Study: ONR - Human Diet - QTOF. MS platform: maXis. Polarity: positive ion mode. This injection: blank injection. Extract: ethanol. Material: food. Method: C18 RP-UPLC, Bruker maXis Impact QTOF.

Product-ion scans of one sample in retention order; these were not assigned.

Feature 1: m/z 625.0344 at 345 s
mz <- c(393.9720, 475.9922, 477.9894, 540.0065, 558.0160, 622.0287, 623.0321)
intensity <- c(2, 3, 4, 11, 3, 100, 17)

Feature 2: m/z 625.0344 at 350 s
mz <- c(393.9709, 455.9878, 475.9928, 477.9895, 540.0058, 558.0163, 622.0286, 623.0312)
intensity <- c(2, 2, 2, 4, 11, 3, 100, 18)

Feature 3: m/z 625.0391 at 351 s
mz <- c(393.9713, 475.9940, 477.9898, 540.0064, 558.0179, 622.0291, 623.0319)
intensity <- c(2, 2, 4, 11, 4, 100, 17)

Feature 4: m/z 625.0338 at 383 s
mz <- c(393.9715, 455.9878, 475.9928, 477.9894, 540.0066, 558.0161, 622.0284, 623.0315)
intensity <- c(2, 2, 3, 4, 11, 4, 100, 18)

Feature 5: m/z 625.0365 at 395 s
mz <- c(455.9880, 475.9952, 477.9886, 540.0062, 558.0164, 622.0288, 623.0314)
intensity <- c(2, 2, 4, 11, 4, 100, 18)

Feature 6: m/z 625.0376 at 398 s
mz <- c(393.9702, 455.9872, 475.9938, 477.9893, 540.0054, 558.0167, 622.0290, 623.0315)
intensity <- c(2, 2, 2, 4, 11, 4, 100, 17)

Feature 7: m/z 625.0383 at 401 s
mz <- c(393.9708, 455.9879, 475.9953, 477.9885, 540.0053, 558.0182, 622.0287, 623.0318)
intensity <- c(2, 2, 2, 4, 11, 4, 100, 17)

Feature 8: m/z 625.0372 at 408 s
mz <- c(393.9712, 455.9879, 475.9934, 477.9903, 540.0059, 558.0168, 622.0287, 623.0319)
intensity <- c(2, 2, 3, 4, 12, 4, 100, 18)

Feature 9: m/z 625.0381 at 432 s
mz <- c(393.9710, 455.9865, 475.9936, 477.9890, 540.0068, 558.0161, 622.0287, 623.0317)
intensity <- c(2, 2, 2, 4, 12, 4, 100, 18)

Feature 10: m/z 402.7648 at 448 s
mz <- c(115.9591, 283.2633, 284.2695, 341.2006, 343.1952)
intensity <- c(5, 100, 12, 8, 12)

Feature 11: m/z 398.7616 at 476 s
mz <- c(86.0983, 124.9997, 135.0052, 136.9306, 163.0155, 166.0645, 295.1950, 311.2938, 312.2999, 313.2064, 319.1937, 320.2004, 321.2018, 331.2148, 337.2058, 338.2109, 339.2051, 355.2152)
intensity <- c(16, 16, 4, 4, 22, 4, 12, 12, 4, 4, 59, 12, 4, 11, 100, 27, 4, 13)

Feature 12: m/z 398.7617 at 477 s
mz <- c(86.0957, 125.0008, 163.0155, 164.0174, 166.0602, 181.0247, 184.0735, 198.9680, 295.1936, 311.2936, 313.2021, 319.1924, 320.1950, 331.2176, 337.2045, 338.2086, 343.1977, 355.2162)
intensity <- c(6, 15, 15, 4, 6, 8, 14, 6, 4, 4, 8, 58, 6, 11, 100, 12, 6, 9)

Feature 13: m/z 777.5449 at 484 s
mz <- c(86.0961, 135.0002, 146.9819, 147.9850, 164.9907, 184.0735, 239.2349, 387.2903, 465.2353, 502.3264, 575.5023, 576.5020, 597.4868, 598.4862, 599.4808, 721.4777, 722.4786, 723.4757)
intensity <- c(8, 3, 91, 4, 3, 67, 4, 5, 6, 3, 43, 7, 100, 27, 3, 76, 18, 3)

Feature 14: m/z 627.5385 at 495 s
mz <- c(291.9407, 331.9595, 393.9702, 439.3440, 477.9925, 540.0209, 541.0030, 542.0134, 543.0179, 560.0292, 623.0332, 624.0343, 625.0381, 625.3909, 627.5330)
intensity <- c(3, 3, 4, 3, 4, 3, 5, 11, 3, 3, 6, 100, 19, 3, 3)

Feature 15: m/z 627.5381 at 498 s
mz <- c(97.1020, 415.9725, 457.9940, 475.9941, 477.9908, 540.0113, 541.0065, 542.0181, 560.0184, 623.0309, 624.0333, 625.0338)
intensity <- c(3, 3, 4, 3, 6, 5, 4, 14, 5, 5, 100, 22)

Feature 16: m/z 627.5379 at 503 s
mz <- c(105.0703, 197.0770, 341.2984, 476.9895, 479.9924, 542.0103, 560.0106, 624.0352, 625.0408, 625.3943, 627.5353)
intensity <- c(4, 4, 7, 4, 7, 14, 8, 100, 31, 4, 6)

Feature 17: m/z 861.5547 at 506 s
mz <- c(146.9810, 184.0736, 207.9980, 283.0194, 284.0197, 285.0236, 502.3277, 576.5046, 599.4963, 601.5156, 602.5216, 603.5381, 721.4793, 747.4919, 780.5504, 806.5674, 807.5728, 858.5219)
intensity <- c(14, 45, 26, 49, 8, 7, 15, 8, 11, 100, 40, 10, 7, 14, 21, 20, 7, 8)

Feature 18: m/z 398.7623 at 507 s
mz <- c(86.0977, 95.0871, 125.0007, 133.1005, 163.0158, 166.0591, 181.0263, 184.0732, 295.1956, 311.2948, 312.3006, 313.2078, 319.1949, 320.1971, 331.2189, 337.2066, 338.2059, 355.2132)
intensity <- c(10, 5, 10, 4, 15, 4, 11, 7, 5, 80, 17, 11, 55, 12, 8, 100, 14, 10)

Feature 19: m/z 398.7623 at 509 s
mz <- c(86.0990, 124.9999, 163.0145, 184.0728, 283.2628, 295.1940, 311.2944, 312.2979, 313.1971, 319.1961, 320.1995, 331.2170, 332.2132, 337.2043, 338.2127, 339.2054, 355.2158)
intensity <- c(9, 12, 22, 6, 6, 8, 67, 12, 4, 50, 11, 9, 4, 100, 14, 4, 12)

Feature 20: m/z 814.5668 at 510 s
mz <- c(86.0973, 124.9994, 146.9816, 184.0733, 185.0782, 186.0783, 207.9973, 341.3025, 342.3143, 604.5437, 627.5320, 628.5389, 629.5424, 631.5030, 632.5021, 755.5014, 756.5149, 814.5676)
intensity <- c(3, 3, 10, 100, 4, 3, 12, 6, 2, 4, 15, 7, 4, 7, 3, 9, 4, 7)

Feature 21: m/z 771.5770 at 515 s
mz <- c(124.9993, 146.9813, 184.0734, 185.0766, 186.0771, 341.3059, 599.5026, 600.5065, 627.5341, 628.5398, 629.5500, 630.5546, 768.5804, 769.5842)
intensity <- c(3, 6, 100, 17, 7, 6, 9, 4, 4, 3, 28, 10, 6, 3)

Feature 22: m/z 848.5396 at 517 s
mz <- c(146.9809, 184.0718, 502.3316, 575.5081, 576.5187, 589.5170, 597.4866, 598.4916, 605.4924, 721.4788, 722.4781, 729.4790, 780.5535, 781.5529, 782.5533, 788.5510, 789.5584, 846.5240)
intensity <- c(29, 23, 7, 5, 6, 6, 29, 18, 6, 41, 18, 5, 100, 39, 13, 12, 5, 6)

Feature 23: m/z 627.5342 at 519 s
mz <- c(111.1174, 171.1158, 184.0707, 226.9570, 251.1256, 341.3036, 342.3110, 395.9740, 477.9959, 539.9996, 542.0089, 560.0177, 624.0331, 625.0368, 627.5344)
intensity <- c(4, 4, 5, 4, 5, 7, 4, 3, 10, 4, 17, 5, 100, 23, 12)

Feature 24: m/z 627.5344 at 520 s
mz <- c(140.0695, 184.0760, 332.9522, 341.3030, 342.3065, 457.9978, 479.9967, 542.0123, 560.0248, 623.0297, 624.0321, 625.0355, 625.4073, 627.5389)
intensity <- c(3, 3, 5, 11, 5, 5, 5, 15, 4, 3, 100, 21, 3, 14)

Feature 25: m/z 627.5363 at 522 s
mz <- c(133.1052, 341.3073, 342.3031, 395.9687, 417.9673, 542.0150, 560.0258, 624.0338, 625.0408, 627.5397)
intensity <- c(4, 10, 4, 4, 4, 10, 4, 100, 14, 11)

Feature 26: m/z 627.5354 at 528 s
mz <- c(81.0694, 95.0844, 119.0852, 133.0991, 184.0766, 203.1798, 283.2713, 341.3042, 393.9636, 394.9841, 477.9909, 480.0036, 541.0099, 542.0099, 560.0235, 624.0339, 625.0348, 627.5375)
intensity <- c(4, 3, 5, 5, 3, 4, 3, 12, 3, 4, 4, 5, 3, 12, 7, 100, 21, 11)

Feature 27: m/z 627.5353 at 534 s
mz <- c(81.0729, 119.0847, 121.1003, 184.0704, 211.0908, 237.1089, 333.9506, 341.3024, 342.3064, 540.0167, 541.0183, 542.0093, 560.0135, 623.0290, 624.0327, 625.0298, 625.3025, 627.5349)
intensity <- c(4, 4, 5, 6, 5, 5, 5, 15, 5, 5, 4, 17, 4, 7, 100, 19, 5, 15)

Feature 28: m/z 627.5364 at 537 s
mz <- c(113.1332, 121.0989, 184.0706, 203.1813, 341.3063, 342.3114, 353.9506, 477.9970, 479.9962, 542.0154, 560.0264, 623.0331, 624.0343, 625.0315, 626.0315, 627.5352)
intensity <- c(6, 4, 5, 5, 19, 4, 4, 9, 4, 15, 7, 8, 100, 14, 5, 20)

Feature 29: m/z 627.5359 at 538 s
mz <- c(91.0511, 95.0849, 109.1009, 119.0848, 121.1001, 133.1022, 203.1812, 341.3022, 342.3127, 395.9709, 457.9899, 477.9974, 540.0161, 542.0048, 624.0341, 624.5790, 625.0302, 627.5355)
intensity <- c(3, 4, 5, 5, 6, 4, 6, 17, 4, 4, 4, 5, 4, 6, 100, 4, 19, 21)

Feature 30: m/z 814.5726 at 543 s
mz <- c(86.0966, 146.9818, 184.0732, 185.0764, 207.9982, 341.3051, 570.5236, 627.5330, 628.5372, 631.5090, 694.5128, 753.5858, 754.5974, 755.4980, 756.5040, 814.5707)
intensity <- c(3, 9, 100, 7, 8, 3, 3, 8, 4, 4, 3, 4, 2, 12, 5, 12)

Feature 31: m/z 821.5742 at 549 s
mz <- c(146.9808, 184.0735, 185.0767, 570.5226, 571.5234, 694.5143, 695.5200, 753.5832, 754.5894, 755.5916, 759.4888, 759.5712, 818.5970, 819.5952)
intensity <- c(3, 100, 6, 7, 4, 12, 5, 13, 8, 3, 2, 2, 6, 4)

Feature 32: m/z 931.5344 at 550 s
mz <- c(184.0750, 283.0206, 286.9893, 287.9930, 305.0059, 485.2101, 570.5169, 627.2881, 627.5385, 721.4703, 747.4938, 753.5906, 780.5737, 781.5525, 806.5623, 807.5699, 814.5724, 931.5291)
intensity <- c(12, 5, 100, 7, 9, 5, 6, 4, 4, 6, 5, 13, 7, 8, 12, 5, 5, 95)

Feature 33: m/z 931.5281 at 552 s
mz <- c(146.9801, 184.0727, 286.9907, 287.9996, 305.0038, 570.5175, 627.5295, 628.5356, 694.5267, 695.5171, 721.4688, 753.5927, 754.5878, 780.5500, 806.5648, 807.5596, 931.5272)
intensity <- c(4, 12, 100, 5, 14, 5, 4, 5, 7, 4, 6, 9, 4, 10, 7, 3, 100)

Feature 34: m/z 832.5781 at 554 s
mz <- c(146.9815, 184.0733, 185.0789, 207.9970, 549.2934, 575.5036, 576.5108, 577.5189, 627.5334, 647.5051, 648.5024, 649.5190, 650.5212, 745.4763, 771.4935, 773.5123, 830.5656, 832.5768)
intensity <- c(18, 100, 4, 5, 4, 10, 4, 9, 5, 11, 5, 11, 6, 6, 8, 9, 8, 17)

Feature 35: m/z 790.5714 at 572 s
mz <- c(124.9990, 146.9812, 184.0732, 185.0767, 603.5340, 604.5387, 605.5423, 607.5076, 731.4984, 732.5055, 790.5732)
intensity <- c(2, 5, 100, 6, 20, 10, 2, 3, 12, 5, 7)

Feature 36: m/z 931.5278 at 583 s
mz <- c(184.0728, 283.0211, 286.9915, 287.9906, 305.0010, 305.9802, 324.9969, 395.2202, 465.2317, 559.5217, 560.5143, 735.4897, 764.5624, 780.5397, 791.5773, 794.5585, 929.6942, 931.5290)
intensity <- c(12, 4, 100, 7, 11, 29, 5, 3, 5, 7, 3, 3, 3, 3, 5, 6, 3, 97)

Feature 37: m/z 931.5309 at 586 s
mz <- c(146.9803, 184.0737, 265.0101, 286.9908, 287.9965, 288.9971, 289.9954, 305.0004, 305.9811, 306.9772, 559.5219, 647.2494, 732.4968, 735.4880, 764.5564, 794.5739, 795.5710, 931.5298)
intensity <- c(3, 9, 4, 100, 9, 4, 3, 10, 18, 3, 4, 6, 3, 4, 5, 7, 3, 96)

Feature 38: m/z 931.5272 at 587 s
mz <- c(146.9825, 184.0758, 286.9910, 287.9969, 305.0040, 305.9827, 306.9797, 485.2068, 559.5272, 627.5318, 628.5464, 689.5089, 705.5214, 764.5563, 790.5690, 794.5686, 806.5561, 931.5294)
intensity <- c(5, 4, 91, 9, 13, 16, 4, 3, 3, 3, 2, 3, 3, 6, 3, 5, 4, 100)

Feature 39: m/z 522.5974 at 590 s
mz <- c(184.0723, 185.0719, 223.0918, 279.1163, 279.1568, 298.3508, 520.2596, 522.5981)
intensity <- c(12, 2, 2, 2, 3, 3, 2, 100)

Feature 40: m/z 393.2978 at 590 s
mz <- c(149.0224, 184.0731, 209.0806, 255.0827, 281.1739, 391.2101, 393.2986)
intensity <- c(9, 11, 4, 4, 9, 4, 100)

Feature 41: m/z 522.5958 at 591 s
mz <- c(123.0393, 123.0797, 181.0816, 184.0737, 221.1126, 270.3141, 279.1237, 298.3419, 519.2933, 522.5979)
intensity <- c(2, 2, 2, 11, 2, 2, 2, 3, 2, 100)

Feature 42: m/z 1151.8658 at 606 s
mz <- c(86.0959, 146.9818, 184.0734, 185.0782, 577.5227, 599.5038, 600.5041, 723.4957, 724.4981, 734.5603, 756.5516, 757.5571, 760.5830, 761.5880, 762.5845, 782.5666, 783.5703, 784.5748)
intensity <- c(5, 18, 100, 4, 5, 11, 4, 22, 10, 3, 12, 7, 28, 17, 4, 82, 33, 8)

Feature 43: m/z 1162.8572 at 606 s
mz <- c(86.0966, 146.9818, 184.0732, 577.5199, 599.5052, 600.5037, 723.4967, 724.4918, 725.4969, 734.5727, 756.5486, 757.5574, 760.5874, 782.5661, 783.5707, 784.5727, 810.6093, 832.5844)
intensity <- c(5, 19, 46, 5, 15, 7, 28, 12, 4, 4, 11, 5, 8, 100, 45, 12, 3, 5)

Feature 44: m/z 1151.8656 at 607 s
mz <- c(86.0960, 146.9814, 184.0731, 185.0777, 577.5197, 599.5029, 600.5023, 723.4963, 724.4969, 756.5498, 757.5560, 758.5666, 760.5847, 761.5884, 762.5974, 782.5663, 783.5703, 784.5742)
intensity <- c(5, 17, 100, 9, 6, 11, 5, 20, 10, 15, 8, 4, 35, 16, 4, 78, 34, 10)

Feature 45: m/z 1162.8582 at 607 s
mz <- c(86.0969, 146.9816, 184.0733, 198.0895, 577.5159, 599.5007, 600.5044, 723.4930, 724.4950, 725.5085, 734.5709, 756.5547, 757.5611, 760.5859, 782.5669, 783.5693, 784.5730, 832.5803)
intensity <- c(3, 18, 34, 3, 5, 16, 6, 25, 9, 3, 3, 6, 3, 5, 100, 42, 12, 4)

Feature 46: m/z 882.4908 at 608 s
mz <- c(91.0551, 102.0903, 104.1070, 146.9842, 147.1154, 184.0758, 283.0190, 286.9858, 303.9882, 305.9807, 306.9818, 341.3066, 395.3150, 578.5459, 627.5341, 628.5396, 782.5711, 882.4963)
intensity <- c(3, 4, 4, 3, 2, 8, 9, 3, 5, 100, 20, 38, 4, 2, 67, 11, 3, 39)

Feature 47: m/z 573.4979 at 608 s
mz <- c(137.0551, 184.0764, 221.1519, 255.1200, 334.2868, 570.5227, 571.4202, 571.4687, 571.5289, 573.4957)
intensity <- c(1, 4, 1, 1, 2, 3, 2, 3, 2, 100)

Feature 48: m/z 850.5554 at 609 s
mz <- c(146.9810, 184.0732, 239.2322, 305.9817, 467.2688, 577.5261, 599.4987, 600.5084, 601.5075, 723.4942, 724.4980, 760.5770, 780.5475, 782.5657, 783.5714, 784.5755, 847.6165, 850.5452)
intensity <- c(45, 74, 4, 10, 5, 12, 20, 14, 4, 44, 20, 5, 5, 100, 52, 22, 5, 5)

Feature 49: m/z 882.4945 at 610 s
mz <- c(104.1051, 146.9815, 184.0725, 267.2670, 269.2316, 283.0184, 303.9852, 305.9804, 306.9846, 307.9794, 341.3046, 342.3063, 361.2719, 577.5197, 627.5342, 628.5401, 880.4896, 882.4921)
intensity <- c(4, 4, 7, 3, 2, 6, 8, 100, 12, 6, 25, 2, 3, 3, 67, 11, 4, 40)

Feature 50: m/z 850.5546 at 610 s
mz <- c(146.9813, 179.0374, 184.0726, 186.0800, 305.9868, 478.3244, 504.3479, 577.5192, 578.5295, 599.5035, 600.5026, 723.4919, 724.4960, 725.4965, 782.5658, 783.5692, 784.5833)
intensity <- c(30, 3, 49, 3, 3, 3, 4, 12, 6, 28, 13, 39, 14, 7, 100, 50, 11)

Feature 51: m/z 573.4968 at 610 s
mz <- c(184.0704, 334.2825, 570.5117, 571.4667, 571.5358, 573.4960)
intensity <- c(3, 2, 6, 4, 2, 100)

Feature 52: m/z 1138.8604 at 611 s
mz <- c(146.9814, 184.0731, 185.0754, 573.4941, 574.4858, 599.4994, 697.4749, 723.4981, 734.5661, 735.5701, 753.5876, 756.5535, 757.5551, 760.5884, 761.5855, 782.5690, 783.5693, 784.5679)
intensity <- c(10, 100, 7, 4, 3, 7, 7, 10, 10, 5, 4, 23, 11, 21, 7, 38, 17, 4)

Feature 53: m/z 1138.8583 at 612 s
mz <- c(146.9814, 184.0729, 185.0759, 599.5012, 600.5104, 697.4807, 723.4912, 724.5027, 734.5649, 735.5700, 756.5510, 757.5526, 760.5825, 761.5842, 762.5891, 782.5671, 783.5693, 784.5693)
intensity <- c(10, 100, 7, 6, 4, 9, 11, 6, 12, 5, 27, 9, 32, 14, 5, 43, 21, 7)

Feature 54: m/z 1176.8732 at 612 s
mz <- c(86.0966, 146.9816, 184.0733, 599.4990, 723.4911, 724.4913, 756.5481, 757.5525, 760.5831, 761.5872, 773.5053, 782.5668, 783.5681, 784.5744, 810.6000, 811.5992, 832.5892, 833.5853)
intensity <- c(7, 18, 100, 8, 14, 7, 11, 6, 23, 10, 7, 64, 31, 9, 7, 7, 19, 11)

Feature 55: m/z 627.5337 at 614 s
mz <- c(95.0843, 119.0857, 203.1776, 341.3066, 353.9630, 366.3092, 477.9934, 479.9812, 542.0137, 560.0154, 598.5305, 622.0240, 623.0322, 624.0341, 625.0352, 625.3024, 625.3856, 627.5288)
intensity <- c(9, 4, 7, 17, 4, 8, 5, 4, 18, 5, 4, 4, 5, 100, 23, 7, 11, 21)

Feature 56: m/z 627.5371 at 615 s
mz <- c(95.0856, 119.0851, 133.1004, 269.2452, 283.2647, 334.2812, 341.3036, 342.3084, 366.3078, 477.9844, 542.0130, 598.5273, 623.0444, 624.0351, 625.0399, 625.3200, 625.3931, 627.5305)
intensity <- c(7, 4, 8, 5, 6, 5, 22, 5, 7, 6, 14, 7, 5, 100, 21, 6, 11, 11)

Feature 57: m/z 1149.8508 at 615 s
mz <- c(146.9816, 184.0732, 185.0768, 577.5150, 599.5060, 600.5023, 697.4763, 723.4934, 724.5005, 756.5480, 757.5554, 760.5844, 761.5858, 762.5890, 782.5665, 783.5701, 784.5735)
intensity <- c(11, 100, 6, 4, 10, 6, 3, 22, 8, 11, 5, 38, 18, 4, 68, 30, 9)

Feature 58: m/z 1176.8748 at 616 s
mz <- c(146.9815, 184.0728, 599.5044, 600.5056, 723.4893, 724.4971, 756.5502, 760.5837, 761.5885, 782.5667, 783.5643, 784.5729, 808.5759, 809.5903, 810.5972, 811.6045, 832.5810, 833.5826)
intensity <- c(17, 100, 13, 8, 19, 8, 13, 24, 9, 66, 25, 10, 7, 6, 8, 7, 22, 11)

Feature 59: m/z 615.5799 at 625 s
mz <- c(140.0674, 184.0717, 283.2588, 295.1551, 351.1781, 352.2991, 366.3135, 378.3156, 455.9724, 559.5192, 612.5488, 612.5834, 613.3155, 613.5065, 615.5799)
intensity <- c(2, 2, 4, 2, 2, 3, 3, 2, 2, 2, 2, 2, 2, 4, 100)

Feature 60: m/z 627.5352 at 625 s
mz <- c(95.0866, 123.0405, 133.1008, 267.1227, 311.2996, 341.3046, 342.3090, 381.1940, 395.9787, 479.9922, 542.0095, 598.5333, 624.0355, 624.5870, 625.0378, 625.3221, 625.3949, 627.5389)
intensity <- c(5, 7, 7, 5, 7, 18, 7, 7, 5, 6, 12, 5, 100, 5, 25, 12, 10, 17)

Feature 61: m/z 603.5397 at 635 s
mz <- c(264.2660, 282.2795, 352.2968, 366.3121, 528.4928, 557.4995, 558.4977, 559.5135, 572.5182, 573.5192, 574.5178, 600.4936, 600.5464, 601.4014, 601.4442, 601.5301, 603.5410)
intensity <- c(4, 4, 3, 10, 6, 20, 6, 5, 30, 9, 3, 4, 34, 6, 7, 100, 77)

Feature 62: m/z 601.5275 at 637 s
mz <- c(123.0407, 195.0983, 197.0739, 217.1016, 264.2685, 311.1526, 334.2816, 354.1939, 366.3105, 557.5000, 558.5021, 572.5132, 599.2970, 599.5091, 601.5298)
intensity <- c(1, 1, 1, 1, 2, 1, 2, 1, 3, 7, 2, 5, 1, 3, 100)

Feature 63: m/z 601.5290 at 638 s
mz <- c(211.0920, 237.1073, 264.2674, 352.2912, 366.3079, 557.5046, 558.5045, 572.5151, 573.5211, 598.5212, 599.3113, 599.4312, 599.5040, 601.5276)
intensity <- c(1, 1, 4, 3, 5, 5, 2, 9, 3, 2, 2, 1, 3, 100)

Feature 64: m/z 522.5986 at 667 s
mz <- c(123.0409, 177.0883, 179.1012, 181.0831, 184.0723, 193.0831, 205.0868, 209.0797, 211.0869, 223.0935, 235.1269, 265.1093, 270.3168, 407.2063, 463.2698, 519.3114, 519.3572, 522.5987)
intensity <- c(7, 4, 2, 7, 4, 5, 2, 2, 2, 4, 4, 2, 3, 2, 2, 3, 4, 100)

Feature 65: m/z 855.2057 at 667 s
mz <- c(146.9815, 184.0751, 224.0627, 225.0417, 299.0677, 300.0593, 301.0549, 341.0125, 355.0706, 356.0734, 357.0703, 358.0733, 359.0264, 360.0265, 361.0266, 373.0998, 783.5681, 855.2056)
intensity <- c(6, 7, 5, 7, 6, 5, 6, 5, 24, 18, 20, 6, 5, 8, 8, 7, 9, 100)

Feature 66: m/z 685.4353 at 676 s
mz <- c(137.0588, 181.0804, 255.1161, 296.1538, 341.1623, 369.1877, 394.2199, 445.3717, 569.3123, 647.3590, 648.3657, 683.3643, 683.4359, 683.5173, 683.5656, 685.4358)
intensity <- c(6, 5, 4, 4, 4, 6, 4, 4, 4, 11, 6, 6, 12, 7, 9, 100)

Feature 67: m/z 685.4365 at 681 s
mz <- c(123.0418, 137.0578, 179.0639, 181.0824, 197.0770, 209.0786, 223.0942, 237.1143, 255.1167, 267.1219, 277.1421, 309.1323, 369.1869, 683.3162, 683.4359, 683.5063, 683.5910, 685.4362)
intensity <- c(7, 6, 5, 4, 5, 6, 4, 7, 5, 7, 7, 5, 4, 6, 8, 6, 7, 100)

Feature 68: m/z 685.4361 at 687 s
mz <- c(123.0411, 177.0870, 195.0964, 209.0757, 237.1122, 279.1225, 293.1327, 367.1722, 411.1958, 683.3069, 683.4293, 683.5101, 683.5737, 685.4354)
intensity <- c(1, 1, 1, 1, 1, 1, 1, 1, 1, 1, 1, 1, 1, 100)

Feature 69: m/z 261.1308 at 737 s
mz <- c(119.0870, 121.0690, 146.0723, 161.0945, 175.9999, 261.1307)
intensity <- c(2, 2, 2, 3, 2, 100)

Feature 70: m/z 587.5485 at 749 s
mz <- c(123.0421, 137.0553, 155.0678, 179.0686, 181.0851, 183.0639, 195.1010, 223.0948, 237.1118, 239.0876, 269.1353, 309.1342, 323.1362, 585.2891, 585.4359, 585.4840, 585.5372, 587.5490)
intensity <- c(7, 4, 2, 2, 5, 2, 4, 2, 2, 3, 3, 2, 2, 2, 4, 3, 3, 100)

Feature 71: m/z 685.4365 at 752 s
mz <- c(123.0419, 163.0692, 165.0571, 169.0427, 197.0767, 223.0900, 235.0945, 238.1168, 267.1218, 329.1630, 397.1882, 399.1913, 683.3030, 683.4300, 683.5834, 683.6271, 685.4357)
intensity <- c(6, 4, 5, 4, 5, 6, 4, 4, 6, 4, 5, 4, 4, 8, 5, 7, 100)

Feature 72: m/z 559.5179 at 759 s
mz <- c(121.0622, 123.0408, 132.9861, 137.0562, 179.0666, 181.0847, 195.0977, 197.0818, 239.1265, 255.1168, 279.1555, 295.1526, 309.1638, 557.2974, 557.4579, 557.5081, 559.5155)
intensity <- c(4, 6, 5, 7, 3, 6, 4, 5, 3, 5, 5, 3, 3, 4, 5, 4, 100)

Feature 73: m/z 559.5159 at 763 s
mz <- c(121.0633, 123.0416, 132.9869, 158.9692, 179.0640, 179.1087, 181.0827, 195.0986, 197.0773, 251.1284, 253.1383, 313.1559, 503.1970, 557.3064, 557.3531, 557.4036, 557.4947, 559.5165)
intensity <- c(4, 13, 5, 6, 5, 4, 10, 5, 5, 4, 6, 5, 4, 6, 4, 4, 4, 100)

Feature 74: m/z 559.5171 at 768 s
mz <- c(123.0428, 132.9904, 177.0927, 179.0654, 179.1045, 181.0824, 197.0784, 209.0782, 215.0701, 235.1270, 255.1223, 295.1489, 456.4551, 557.4429, 557.4888, 559.5170)
intensity <- c(4, 3, 3, 5, 3, 10, 11, 10, 4, 4, 5, 3, 4, 5, 7, 100)
